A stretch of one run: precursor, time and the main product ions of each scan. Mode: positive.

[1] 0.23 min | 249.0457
m/z | relative abundance
147.0133 | 100.0
119.0173 | 65.2
129.0033 | 59.4
173.0295 | 51.6
161.0299 | 48.7
143.0188 | 46.6
131.0183 | 42.9
101.0072 | 34.6
155.0196 | 26.0
113.0081 | 18.8
149.0148 | 18.5
171.0130 | 17.5
137.0253 | 16.2
121.0170 | 14.4

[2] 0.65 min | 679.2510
m/z | relative abundance
365.1358 | 100.0
337.1027 | 45.1
366.1392 | 18.9
338.1058 | 13.7

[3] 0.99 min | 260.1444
m/z | relative abundance
171.0849 | 100.0
217.0745 | 48.9
180.0901 | 45.3
144.0604 | 23.1
199.0657 | 22.9
127.0504 | 15.5
162.0798 | 15.1
118.0445 | 13.4
125.0938 | 10.7
181.0508 | 10.0
215.0235 | 8.9
235.0856 | 8.6
143.1071 | 8.4
173.0241 | 7.2

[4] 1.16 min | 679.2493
m/z | relative abundance
365.1353 | 100.0
337.1037 | 53.4
366.1380 | 24.8
338.1059 | 8.4

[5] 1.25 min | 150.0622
m/z | relative abundance
105.0336 | 100.0
95.0487 | 21.7
77.0365 | 11.6
106.0357 | 9.6
150.0653 | 4.2

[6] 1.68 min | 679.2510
m/z | relative abundance
365.1346 | 100.0
337.1032 | 50.5
366.1390 | 20.1
338.1079 | 11.9

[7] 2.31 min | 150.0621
m/z | relative abundance
105.0334 | 100.0
95.0474 | 31.7
77.0354 | 9.3
106.0375 | 6.1
150.0628 | 5.3

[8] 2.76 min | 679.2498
m/z | relative abundance
365.1350 | 100.0
337.1031 | 51.9
366.1390 | 25.0
338.1055 | 10.0

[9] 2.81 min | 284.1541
m/z | relative abundance
265.1398 | 100.0
167.0684 | 32.7
284.1521 | 28.8
163.0755 | 23.5
135.0782 | 14.3
107.0480 | 12.1
195.0995 | 10.4
282.1390 | 9.3
266.1450 | 7.2
105.0297 | 7.1
95.0832 | 7.0
233.0715 | 6.3
265.1086 | 5.7

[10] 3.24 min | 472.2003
m/z | relative abundance
472.2001 | 100.0
454.1914 | 47.6
455.1940 | 15.2
158.0851 | 6.4
171.0895 | 5.7
265.1431 | 5.6
390.2267 | 5.6
233.0767 | 5.6
408.2446 | 4.6
251.1222 | 4.3
137.0591 | 3.5
267.1527 | 3.2
456.1869 | 3.2
469.2502 | 3.0

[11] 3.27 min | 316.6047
m/z | relative abundance
149.0587 | 100.0
105.0325 | 37.3
150.0618 | 11.3
249.1118 | 5.9
167.0699 | 5.4
98.9746 | 5.2
187.0746 | 4.4

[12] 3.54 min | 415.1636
m/z | relative abundance
263.0796 | 100.0
245.0688 | 84.8
227.0591 | 37.8
264.0826 | 12.9
173.0589 | 12.8
246.0723 | 10.8
209.0486 | 8.3
205.0852 | 7.9
415.1631 | 7.6
217.0855 | 7.1
189.0432 | 6.9
281.0908 | 6.7

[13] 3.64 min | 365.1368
m/z | relative abundance
363.1906 | 100.0
365.1401 | 84.7
345.1789 | 51.2
233.0937 | 32.9
243.0950 | 14.7
349.2053 | 13.7
347.1899 | 12.0
177.0101 | 11.0
167.0690 | 10.5
247.1115 | 9.5
197.0123 | 9.1
165.0921 | 8.9
307.1496 | 8.8
362.2333 | 8.7

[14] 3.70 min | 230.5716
m/z | relative abundance
215.0226 | 100.0
105.0331 | 89.8
197.0120 | 65.6
149.0591 | 46.4
179.0014 | 39.4
160.9906 | 17.9
95.0476 | 9.2
216.0256 | 8.3
106.0368 | 8.0
150.0637 | 7.9
163.0269 | 7.5
77.0373 | 6.9
198.0131 | 5.2
145.0164 | 4.8

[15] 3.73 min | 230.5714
m/z | relative abundance
105.0330 | 100.0
215.0227 | 98.4
197.0119 | 64.9
149.0594 | 52.7
179.0013 | 38.4
160.9902 | 17.5
95.0481 | 13.2
216.0266 | 10.3
106.0362 | 9.4
163.0279 | 6.3
150.0616 | 6.1
198.0153 | 6.1
77.0376 | 4.9
181.0389 | 4.2

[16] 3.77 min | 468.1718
m/z | relative abundance
363.1284 | 100.0
267.0874 | 44.1
282.1005 | 31.5
258.0847 | 28.4
371.1173 | 25.1
273.0948 | 23.3
285.0666 | 21.1
186.0626 | 20.0
215.0551 | 19.1
105.0323 | 18.8
267.0571 | 16.5
195.0684 | 15.8
353.1048 | 15.6
228.0733 | 14.5

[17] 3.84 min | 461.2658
m/z | relative abundance
233.0781 | 100.0
249.1476 | 23.7
133.0846 | 13.7
234.0829 | 10.4
251.1565 | 10.0
89.0580 | 9.1
144.0766 | 7.8
285.0652 | 7.2
105.0328 | 6.5
250.1489 | 5.4
279.0929 | 4.7
301.0905 | 4.6
241.0722 | 4.3
215.0210 | 4.1

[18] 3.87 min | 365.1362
m/z | relative abundance
251.1248 | 100.0
365.1372 | 69.1
215.0234 | 28.5
349.1989 | 22.2
197.0122 | 16.3
363.1728 | 15.4
309.1626 | 13.4
252.1289 | 11.2
179.0044 | 11.0
307.1520 | 10.2
291.1583 | 9.9
265.1374 | 9.5
293.1383 | 9.2
233.1077 | 8.9

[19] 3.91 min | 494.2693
m/z | relative abundance
494.2703 | 100.0
133.0848 | 28.6
491.2587 | 22.3
89.0584 | 17.0
124.0809 | 15.7
285.0644 | 13.4
177.1122 | 12.1
267.0521 | 10.3
215.0244 | 9.7
233.0774 | 9.0
283.1537 | 8.5
221.1360 | 7.7
167.0715 | 7.2
492.2694 | 7.0

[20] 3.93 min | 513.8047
m/z | relative abundance
305.1376 | 100.0
133.0855 | 80.0
193.1579 | 74.5
211.1679 | 65.0
135.1153 | 49.8
89.0584 | 47.4
175.1440 | 34.8
119.0833 | 34.0
177.1139 | 31.6
144.0778 | 27.8
233.0780 | 26.2
109.0996 | 25.9
127.0378 | 25.7
511.2491 | 25.6

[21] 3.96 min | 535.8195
m/z | relative abundance
133.0851 | 100.0
177.1110 | 60.8
89.0588 | 55.3
144.0776 | 48.8
337.1060 | 47.3
533.2922 | 36.6
329.1233 | 28.1
309.1663 | 25.7
188.1025 | 25.4
307.1516 | 22.1
221.1396 | 21.1
249.1392 | 20.1
166.0895 | 18.7
323.1510 | 18.7

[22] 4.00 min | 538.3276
m/z | relative abundance
133.0846 | 100.0
261.1007 | 77.3
535.2842 | 54.4
89.0583 | 52.8
337.1039 | 50.1
243.0896 | 39.5
536.2878 | 33.4
177.1124 | 30.5
124.0795 | 26.8
535.7952 | 26.0
409.0940 | 21.7
146.0954 | 20.5
257.0442 | 19.2
233.0771 | 15.3

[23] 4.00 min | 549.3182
m/z | relative abundance
337.1043 | 100.0
338.1083 | 22.8
233.0770 | 14.0
133.0870 | 9.1
89.0590 | 6.3
177.1141 | 5.7

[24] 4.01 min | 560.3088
m/z | relative abundance
560.3088 | 100.0
337.1046 | 80.8
557.2971 | 12.2
249.1464 | 11.8
133.0845 | 9.6
338.1107 | 8.6
557.7980 | 7.1
335.1845 | 5.6
558.3019 | 4.9
89.0592 | 4.5
349.1918 | 4.5
349.1623 | 4.1
149.0604 | 3.9
144.0749 | 3.3

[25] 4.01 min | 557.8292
m/z | relative abundance
337.1040 | 100.0
277.0950 | 88.4
133.0834 | 81.5
149.0585 | 74.6
177.1134 | 60.6
349.1655 | 54.5
233.0765 | 54.2
555.1943 | 47.3
89.0580 | 44.7
335.1836 | 43.4
331.1508 | 41.5
259.0831 | 37.5
249.1409 | 33.6
166.0862 | 32.8

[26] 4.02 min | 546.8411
m/z | relative abundance
337.1049 | 100.0
338.1071 | 21.1
233.0783 | 11.4

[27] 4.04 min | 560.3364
m/z | relative abundance
337.1041 | 100.0
249.1470 | 28.2
133.0841 | 26.3
349.2025 | 12.0
338.1036 | 11.2
233.0776 | 11.0
557.2964 | 10.5
349.1617 | 8.4
124.0778 | 8.2
335.1807 | 7.9
331.1463 | 7.2
89.0585 | 7.0
351.2082 | 6.6
558.2767 | 5.7

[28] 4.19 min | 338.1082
m/z | relative abundance
336.1861 | 100.0
338.1085 | 77.8
149.0584 | 38.3
321.1724 | 38.3
107.0490 | 36.9
98.9753 | 36.6
247.0862 | 32.2
319.1826 | 30.1
159.0018 | 29.4
137.0993 | 27.2

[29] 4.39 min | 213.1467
m/z | relative abundance
105.0331 | 100.0
149.0596 | 53.6
95.0488 | 14.9
106.0350 | 8.2
150.0631 | 6.4
107.0842 | 5.2
93.0695 | 4.6

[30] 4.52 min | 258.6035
m/z | relative abundance
105.0327 | 100.0
215.0233 | 61.7
163.0749 | 46.0
197.0126 | 42.1
179.0017 | 22.3
106.0357 | 8.9
160.9916 | 8.5
164.0796 | 7.6
216.0228 | 5.2
211.0289 | 4.4

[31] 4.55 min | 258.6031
m/z | relative abundance
105.0331 | 100.0
215.0232 | 51.1
163.0749 | 39.2
197.0128 | 28.6
179.0011 | 11.0
106.0359 | 9.9
160.9900 | 8.4
164.0780 | 5.0
216.0282 | 4.2

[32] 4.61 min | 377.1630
m/z | relative abundance
258.1017 | 100.0
215.0229 | 52.6
295.0853 | 40.9
197.0124 | 31.8
313.0964 | 26.9
197.0825 | 19.4
179.0022 | 19.3
105.0330 | 16.4
277.0746 | 9.5
206.0878 | 9.1
191.0581 | 8.9
209.0684 | 8.5
145.0697 | 6.6
160.9919 | 6.1

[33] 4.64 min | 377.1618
m/z | relative abundance
258.1013 | 100.0
215.0230 | 77.2
197.0122 | 53.5
295.0858 | 52.5
313.0975 | 41.1
105.0325 | 32.6
197.0840 | 28.5
179.0026 | 19.9
206.0876 | 14.2
209.0692 | 13.1
277.0793 | 12.0
191.0596 | 9.5
145.0708 | 9.0
296.0930 | 7.9

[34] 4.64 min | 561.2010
m/z | relative abundance
323.0805 | 100.0
341.0907 | 88.5
313.0960 | 54.3
295.0860 | 43.3
261.1105 | 32.5
215.0244 | 28.8
197.0114 | 21.4
324.0850 | 21.4
323.1848 | 17.7
342.0942 | 13.4
179.0023 | 13.0
321.1672 | 10.7
255.0524 | 7.3
559.3245 | 7.1

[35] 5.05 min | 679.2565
m/z | relative abundance
365.1358 | 100.0
337.1052 | 55.1
366.1409 | 26.2
338.1071 | 9.6
365.1914 | 5.9
387.2060 | 5.0
351.2087 | 4.2

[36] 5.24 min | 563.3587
m/z | relative abundance
563.3629 | 100.0
561.3425 | 55.6
353.1031 | 38.1
337.1048 | 11.8
233.0800 | 9.9
354.0995 | 7.8
227.1267 | 6.6
251.1233 | 6.6
560.3273 | 6.5
505.3178 | 5.9
561.2499 | 5.7
445.2560 | 5.1
449.2881 | 4.8
213.0896 | 4.6

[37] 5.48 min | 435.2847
m/z | relative abundance
139.0505 | 100.0
433.2599 | 96.1
121.0383 | 16.0
417.2724 | 9.5
215.0231 | 8.6
123.0850 | 8.1
140.0543 | 8.0
249.1499 | 7.2
119.0851 | 6.8
289.1823 | 6.2

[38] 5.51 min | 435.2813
m/z | relative abundance
433.2574 | 100.0
139.0499 | 39.7
417.2725 | 12.2
140.0533 | 9.3
235.1291 | 8.1

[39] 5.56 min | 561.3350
m/z | relative abundance
561.3415 | 100.0
559.3240 | 54.7
227.1278 | 26.6
213.1120 | 18.0
189.1077 | 15.2
125.0953 | 14.8
261.1089 | 11.7
111.0800 | 11.4
155.1027 | 11.2
447.2659 | 11.2
157.0872 | 11.0
245.1393 | 10.7
503.3088 | 10.7
349.2000 | 10.4

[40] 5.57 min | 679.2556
m/z | relative abundance
365.1373 | 100.0
337.1070 | 50.0
366.1399 | 25.0
338.1129 | 9.2

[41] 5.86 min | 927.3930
m/z | relative abundance
927.3914 | 100.0
867.3669 | 23.5
868.3734 | 11.1
807.3524 | 5.9
869.3771 | 3.6
425.2339 | 3.5
365.2111 | 2.8
808.3519 | 2.7
747.3273 | 2.2
687.3057 | 2.2
627.2863 | 1.9
305.1907 | 1.8
366.2226 | 1.7
748.3264 | 1.4

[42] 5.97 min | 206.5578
m/z | relative abundance
105.0341 | 100.0
197.0124 | 95.2
179.0025 | 43.9
95.0481 | 30.3
160.9905 | 20.4
77.0377 | 17.5
150.9777 | 13.9
106.0454 | 8.7
168.9968 | 6.9

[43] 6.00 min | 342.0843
m/z | relative abundance
105.0333 | 100.0
149.0604 | 75.2
239.0020 | 23.4
283.0279 | 22.5
150.9846 | 20.3
212.9857 | 20.1
195.0111 | 12.6
168.9952 | 9.6
265.0163 | 6.8
95.0482 | 6.7
194.9741 | 6.3
230.9967 | 6.2
150.0625 | 6.2
106.0359 | 6.0

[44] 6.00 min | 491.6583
m/z | relative abundance
334.0980 | 100.0
149.0601 | 54.5
105.0332 | 29.7
475.1097 | 29.0
335.1007 | 12.4
371.0824 | 12.3
215.0241 | 9.4
389.0935 | 8.6
285.0662 | 8.5
476.1130 | 7.9
197.0136 | 6.6
267.0555 | 5.9
150.0638 | 5.0

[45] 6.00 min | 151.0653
m/z | relative abundance
105.0348 | 100.0
95.0488 | 26.9
77.0379 | 19.2
149.0603 | 16.6
106.0384 | 14.2

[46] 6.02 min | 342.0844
m/z | relative abundance
105.0333 | 100.0
149.0600 | 77.5
239.0016 | 23.6
283.0269 | 22.5
150.9841 | 21.8
212.9857 | 20.4
195.0105 | 13.0
163.0768 | 9.0
265.0145 | 8.5
230.9962 | 8.3
168.9952 | 7.5
150.0638 | 7.4
177.0007 | 5.7
106.0375 | 5.6

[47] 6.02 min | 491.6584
m/z | relative abundance
334.0984 | 100.0
149.0601 | 54.2
105.0332 | 30.4
475.1097 | 28.3
335.1006 | 12.5
371.0826 | 12.5
215.0237 | 9.8
389.0929 | 9.0
476.1140 | 8.1
285.0663 | 7.8
197.0130 | 6.3
267.0557 | 6.1
150.0634 | 5.1

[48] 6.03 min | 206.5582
m/z | relative abundance
105.0332 | 100.0
197.0126 | 97.9
179.0010 | 42.9
160.9931 | 28.5
117.0010 | 13.6
106.0355 | 12.9
77.0382 | 10.7
150.9821 | 10.2
168.9920 | 9.6

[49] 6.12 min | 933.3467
m/z | relative abundance
619.2289 | 100.0
620.2326 | 33.6
621.2308 | 10.4
637.2388 | 9.4
469.0513 | 7.6

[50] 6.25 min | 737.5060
m/z | relative abundance
737.5075 | 100.0
735.4138 | 6.0
427.1999 | 4.6
734.3159 | 4.4
674.2962 | 3.4
734.4778 | 3.2
365.1404 | 2.8
421.1996 | 2.8
735.3493 | 2.7
734.4209 | 2.7
411.2449 | 2.5

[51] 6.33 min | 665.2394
m/z | relative abundance
351.1230 | 100.0
337.1068 | 62.9
352.1264 | 22.1
338.1108 | 14.9
353.1315 | 4.4

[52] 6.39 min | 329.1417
m/z | relative abundance
149.0599 | 100.0
105.0334 | 31.2
163.0752 | 29.8
119.0485 | 16.2

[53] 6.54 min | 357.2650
m/z | relative abundance
357.2635 | 100.0
163.0768 | 34.5
105.0347 | 20.2
149.0584 | 4.2
355.2855 | 3.6
105.0694 | 2.3

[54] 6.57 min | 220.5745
m/z | relative abundance
215.0234 | 100.0
105.0366 | 51.0
197.0128 | 48.5
179.0025 | 33.0
150.9827 | 21.5
160.9931 | 13.9
168.9969 | 11.7
95.0484 | 11.2
77.0389 | 9.3
216.0288 | 7.2

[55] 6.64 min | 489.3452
m/z | relative abundance
489.3451 | 100.0
487.3094 | 12.9
487.3372 | 12.6
105.0330 | 8.0
419.1768 | 6.0
437.2028 | 5.7
215.0236 | 5.2

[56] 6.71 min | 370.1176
m/z | relative abundance
105.0336 | 100.0
163.0767 | 49.4
253.0180 | 11.3
106.0379 | 6.1
209.0260 | 4.5

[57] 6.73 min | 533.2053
m/z | relative abundance
163.0765 | 100.0
503.1425 | 97.8
362.1308 | 95.7
105.0335 | 84.7
399.1152 | 58.0
301.1115 | 37.9
521.1522 | 31.1
504.1453 | 30.1
381.1045 | 18.2
215.0253 | 14.5
363.1336 | 14.2
400.1187 | 12.1
164.0797 | 11.2
522.1545 | 9.6

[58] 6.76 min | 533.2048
m/z | relative abundance
163.0764 | 100.0
503.1422 | 97.1
362.1306 | 93.4
105.0333 | 87.9
399.1149 | 62.4
301.1118 | 33.4
521.1518 | 29.5
504.1454 | 29.2
381.1045 | 18.6
215.0250 | 16.3
400.1189 | 14.2
363.1340 | 10.7
522.1560 | 10.6
164.0794 | 10.4

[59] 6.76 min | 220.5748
m/z | relative abundance
215.0248 | 100.0
105.0346 | 63.6
197.0138 | 53.2
179.0024 | 46.6
150.9838 | 21.7
160.9939 | 20.0
168.9977 | 12.2
95.0487 | 9.0
106.0374 | 7.6
117.0018 | 6.3
216.0297 | 5.9
77.0387 | 4.9
198.0184 | 4.4
163.1160 | 4.2

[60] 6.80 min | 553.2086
m/z | relative abundance
553.2100 | 100.0
149.0604 | 33.3
333.0987 | 16.0
431.1724 | 14.2
163.0774 | 6.2
150.0653 | 5.1
334.1016 | 4.6
105.0337 | 4.2
432.1768 | 4.0
551.3143 | 2.7
133.0875 | 2.7
233.0854 | 2.1
125.0991 | 1.9
503.1402 | 1.9

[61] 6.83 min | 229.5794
m/z | relative abundance
215.0244 | 100.0
197.0131 | 84.1
105.0348 | 77.0
179.0037 | 50.1
160.9934 | 28.2
216.0268 | 9.8
95.0493 | 8.2
198.0188 | 5.4
56.9666 | 4.8
106.0355 | 4.6

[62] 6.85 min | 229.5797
m/z | relative abundance
215.0244 | 100.0
197.0146 | 94.2
105.0338 | 84.6
179.0040 | 46.7
160.9925 | 18.8
216.0273 | 9.4
95.0482 | 8.8
117.0001 | 7.6
77.0382 | 6.0
163.0721 | 5.5
106.0422 | 5.1

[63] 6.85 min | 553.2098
m/z | relative abundance
553.2098 | 100.0
551.3249 | 72.5
551.6605 | 62.5
333.0982 | 18.2
177.1120 | 17.5
549.9928 | 17.5
89.0594 | 17.1
550.3278 | 14.8
133.0852 | 13.7
431.1708 | 12.4
121.0653 | 9.9
144.0766 | 8.9
247.2046 | 8.5
451.2357 | 8.0

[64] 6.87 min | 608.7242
m/z | relative abundance
133.0882 | 100.0
605.4382 | 77.8
247.2114 | 64.1
177.1160 | 56.1
121.0683 | 48.6
89.0608 | 48.1
407.2134 | 48.0
144.0791 | 42.4
451.2403 | 40.7
606.4444 | 38.8
495.2707 | 34.0
267.1648 | 33.8
291.2393 | 29.0
365.1467 | 24.8

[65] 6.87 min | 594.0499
m/z | relative abundance
133.0895 | 100.0
177.1170 | 85.9
407.2151 | 56.9
247.2132 | 54.3
144.0812 | 49.1
89.0611 | 45.9
451.2436 | 41.9
291.2401 | 36.0
495.2709 | 35.8
121.0673 | 34.7
166.0942 | 34.6
124.0834 | 28.2
188.1062 | 24.0
147.0845 | 17.7

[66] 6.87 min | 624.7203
m/z | relative abundance
622.0453 | 100.0
623.0471 | 23.5
624.7149 | 22.1
540.0201 | 10.7
622.7086 | 7.0

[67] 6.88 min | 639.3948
m/z | relative abundance
639.3931 | 100.0
637.3875 | 21.4
637.7194 | 16.7
133.0881 | 12.4
247.2125 | 8.5
144.0807 | 8.5
177.1169 | 8.0
89.0617 | 7.8
407.2132 | 6.1
291.2405 | 5.5
451.2415 | 5.2
166.0952 | 5.1
121.0672 | 4.9
337.2170 | 4.6

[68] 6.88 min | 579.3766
m/z | relative abundance
133.0891 | 100.0
177.1164 | 53.4
144.0801 | 51.2
247.2125 | 50.4
451.2405 | 48.5
89.0606 | 45.6
407.2150 | 41.1
121.0668 | 39.3
166.0949 | 34.1
291.2394 | 31.0
495.2731 | 30.9
363.1879 | 20.9
102.0707 | 20.3
539.2991 | 17.5

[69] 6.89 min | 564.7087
m/z | relative abundance
561.4236 | 100.0
133.0914 | 93.0
121.0695 | 59.4
451.2500 | 54.8
562.4285 | 53.2
407.2233 | 52.1
247.2155 | 51.5
177.1204 | 49.8
561.5172 | 48.3
89.0629 | 42.7
144.0836 | 40.4
291.2445 | 32.6
562.5192 | 31.7
495.2779 | 31.3

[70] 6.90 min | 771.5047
m/z | relative abundance
771.4964 | 100.0
133.0913 | 10.6
768.9935 | 7.0
291.2460 | 6.6
247.2172 | 6.5
768.4874 | 6.5
769.5071 | 5.7
177.1203 | 4.8
144.0838 | 3.7
166.0972 | 3.6
89.0622 | 3.5
407.2219 | 2.5
221.1491 | 2.5
451.2504 | 2.4

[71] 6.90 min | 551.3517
m/z | relative abundance
551.3469 | 100.0
549.3403 | 82.4
549.6737 | 60.5
133.0918 | 19.8
89.0627 | 11.6
121.0687 | 11.1
451.2509 | 10.9
177.1189 | 10.2
247.2174 | 9.6
407.2239 | 9.1
165.0988 | 6.9
495.2740 | 6.9
291.2461 | 6.4
124.0850 | 5.0

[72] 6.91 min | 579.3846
m/z | relative abundance
133.0904 | 100.0
451.2498 | 67.0
89.0634 | 59.4
121.0704 | 57.5
177.1187 | 57.3
144.0838 | 51.2
247.2182 | 47.6
495.2782 | 37.3
407.2198 | 31.5
291.2460 | 27.7
124.0859 | 25.6
147.0858 | 25.6
166.0966 | 22.4
188.1114 | 19.7

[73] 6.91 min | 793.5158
m/z | relative abundance
793.5105 | 100.0
133.0912 | 9.3
790.4989 | 7.0
791.0160 | 6.8
247.2160 | 6.6
291.2442 | 5.7
177.1199 | 5.7
144.0832 | 4.8
791.5266 | 4.3
166.0974 | 3.6
89.0626 | 3.4
451.2487 | 2.1
188.1115 | 2.0
221.1482 | 2.0

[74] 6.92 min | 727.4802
m/z | relative abundance
727.4723 | 100.0
133.0918 | 9.2
247.2183 | 6.2
724.9692 | 5.7
724.4637 | 5.6
89.0634 | 4.9
177.1214 | 4.7
291.2462 | 3.7
144.0838 | 3.3
725.4709 | 2.8
166.0988 | 2.6
407.2238 | 2.5
451.2536 | 2.4
121.0696 | 2.1

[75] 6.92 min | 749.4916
m/z | relative abundance
749.4861 | 100.0
133.0921 | 8.6
746.4772 | 7.1
746.9874 | 6.0
247.2184 | 5.6
291.2461 | 5.1
177.1218 | 4.2
144.0830 | 3.1
747.4835 | 2.8
166.0987 | 2.8
89.0634 | 2.5
495.2850 | 2.4
451.2525 | 2.3
407.2273 | 2.2

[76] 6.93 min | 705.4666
m/z | relative abundance
365.1548 | 100.0
705.4579 | 82.8
366.1582 | 19.4
133.0920 | 6.9
702.4481 | 4.9
247.2177 | 4.6
702.9517 | 4.5

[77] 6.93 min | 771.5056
m/z | relative abundance
771.5007 | 100.0
133.0920 | 9.3
768.9997 | 6.6
768.4931 | 5.9
177.1212 | 5.0
247.2173 | 4.7
769.5126 | 4.3
291.2462 | 4.2
166.0983 | 3.6
89.0638 | 3.3
407.2248 | 2.6
144.0833 | 2.5
451.2527 | 2.5
188.1128 | 1.9

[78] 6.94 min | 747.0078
m/z | relative abundance
133.0918 | 100.0
247.2178 | 70.9
291.2462 | 57.1
177.1212 | 54.2
89.0633 | 40.6
144.0836 | 36.4
121.0697 | 27.2
451.2518 | 27.0
147.0879 | 24.4
407.2224 | 24.3
166.0992 | 24.1
165.0993 | 20.1
495.2794 | 19.0
221.1503 | 18.2

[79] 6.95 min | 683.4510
m/z | relative abundance
683.4459 | 100.0
133.0926 | 6.5
680.4367 | 6.5
247.2191 | 5.2
680.9397 | 4.8
89.0635 | 3.7
177.1216 | 3.3
291.2484 | 3.2
681.4427 | 2.7
365.1568 | 2.4
366.1591 | 2.2
407.2272 | 2.1
121.0706 | 2.1
451.2554 | 2.1

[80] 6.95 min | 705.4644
m/z | relative abundance
705.4607 | 100.0
365.1559 | 15.1
133.0929 | 6.6
702.4517 | 6.2
702.9547 | 5.3
247.2198 | 4.2
291.2474 | 3.4
177.1211 | 3.1
703.4589 | 2.9
89.0632 | 2.6
144.0841 | 2.5
366.1585 | 2.5
451.2560 | 2.3
166.0987 | 2.1

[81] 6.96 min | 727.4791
m/z | relative abundance
727.4747 | 100.0
133.0924 | 8.1
724.4639 | 6.0
724.9708 | 5.4
247.2204 | 4.7
291.2481 | 4.1
177.1219 | 4.1
144.0845 | 3.0
725.4763 | 3.0
89.0636 | 2.8
166.0993 | 2.6
451.2541 | 2.3
121.0691 | 2.0
407.2278 | 1.9

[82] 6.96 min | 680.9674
m/z | relative abundance
365.1561 | 100.0
133.0928 | 59.8
247.2195 | 47.0
337.1235 | 46.5
177.1221 | 36.8
291.2479 | 30.7
144.0839 | 25.5
89.0637 | 23.8
121.0702 | 23.1
366.1603 | 20.7
407.2272 | 19.3
166.0987 | 17.5
451.2559 | 17.4
165.1002 | 14.2

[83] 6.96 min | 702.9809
m/z | relative abundance
133.0924 | 100.0
247.2205 | 54.0
177.1214 | 50.6
365.1543 | 44.5
291.2471 | 42.7
89.0630 | 39.4
144.0843 | 35.6
166.0997 | 32.2
451.2569 | 30.5
407.2251 | 26.4
121.0710 | 25.5
495.2837 | 21.8
124.0861 | 16.9
147.0886 | 16.3

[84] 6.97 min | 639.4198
m/z | relative abundance
639.4165 | 100.0
636.4055 | 8.6
636.9116 | 6.3
133.0924 | 6.3
247.2191 | 4.5
177.1213 | 2.9
89.0633 | 2.7
291.2478 | 2.6
637.4130 | 2.6
451.2565 | 2.2
121.0704 | 2.2
144.0842 | 2.1
407.2261 | 1.6
495.2820 | 1.3

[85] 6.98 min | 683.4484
m/z | relative abundance
683.4446 | 100.0
133.0926 | 6.2
680.4352 | 6.0
247.2188 | 4.6
680.9385 | 4.5
177.1214 | 3.1
144.0841 | 3.0
291.2476 | 2.9
681.4408 | 2.8
89.0633 | 2.5
121.0702 | 2.4
366.1599 | 2.4
451.2557 | 1.9
166.1004 | 1.9

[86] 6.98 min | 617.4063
m/z | relative abundance
617.4022 | 100.0
614.3944 | 10.0
614.8936 | 6.5
133.0925 | 5.4
247.2184 | 3.2
615.3961 | 3.1
177.1215 | 2.6
291.2463 | 2.6
89.0627 | 2.3
121.0699 | 2.2
144.0841 | 2.1
451.2542 | 1.7
166.0986 | 1.5
540.0308 | 1.5

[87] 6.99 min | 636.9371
m/z | relative abundance
133.0921 | 100.0
247.2181 | 60.0
177.1216 | 49.6
89.0634 | 47.7
291.2463 | 44.8
121.0704 | 40.6
451.2547 | 35.7
166.0981 | 29.6
144.0841 | 29.5
407.2290 | 27.7
495.2825 | 23.2
337.1227 | 22.7
165.0996 | 21.8
147.0870 | 20.4

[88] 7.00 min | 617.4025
m/z | relative abundance
617.4000 | 100.0
614.3913 | 9.1
614.8937 | 6.9
133.0926 | 4.8
247.2175 | 4.2
121.0699 | 3.3
319.2426 | 3.0
615.3948 | 3.0
540.0345 | 2.8
177.1207 | 2.5
291.2473 | 2.5
89.0631 | 2.4
144.0825 | 2.3
451.2550 | 1.6

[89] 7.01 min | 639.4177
m/z | relative abundance
639.4144 | 100.0
636.4065 | 7.4
133.0913 | 5.5
636.9091 | 5.4
247.2173 | 4.4
637.4092 | 3.6
177.1216 | 2.9
291.2474 | 2.7
144.0837 | 2.4
89.0631 | 2.2
121.0711 | 2.2
451.2533 | 1.9
407.2279 | 1.5
166.0996 | 1.5

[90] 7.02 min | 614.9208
m/z | relative abundance
133.0922 | 100.0
247.2179 | 65.3
319.2399 | 59.5
177.1214 | 42.1
89.0632 | 41.2
291.2450 | 40.8
121.0705 | 39.7
451.2540 | 32.8
495.2823 | 31.3
165.0990 | 30.1
144.0849 | 28.5
407.2259 | 25.7
221.1503 | 19.6
147.0854 | 18.8

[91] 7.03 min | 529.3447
m/z | relative abundance
529.3422 | 100.0
526.3337 | 10.7
526.8343 | 10.7
121.0700 | 6.1
527.3404 | 4.2
133.0911 | 4.1
89.0626 | 3.9
247.2181 | 3.9
177.1211 | 2.8
451.2510 | 2.5
144.0828 | 2.4
407.2225 | 2.3
291.2481 | 2.1
147.0871 | 1.5

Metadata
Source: Homo sapiens
MS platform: maXis
Preparation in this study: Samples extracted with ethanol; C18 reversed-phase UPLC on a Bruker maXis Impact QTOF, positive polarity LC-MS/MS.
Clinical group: healthy late preterm infant
Method: C18 RP-UPLC maXis Impact positive mode
Material: skin swab
Keywords: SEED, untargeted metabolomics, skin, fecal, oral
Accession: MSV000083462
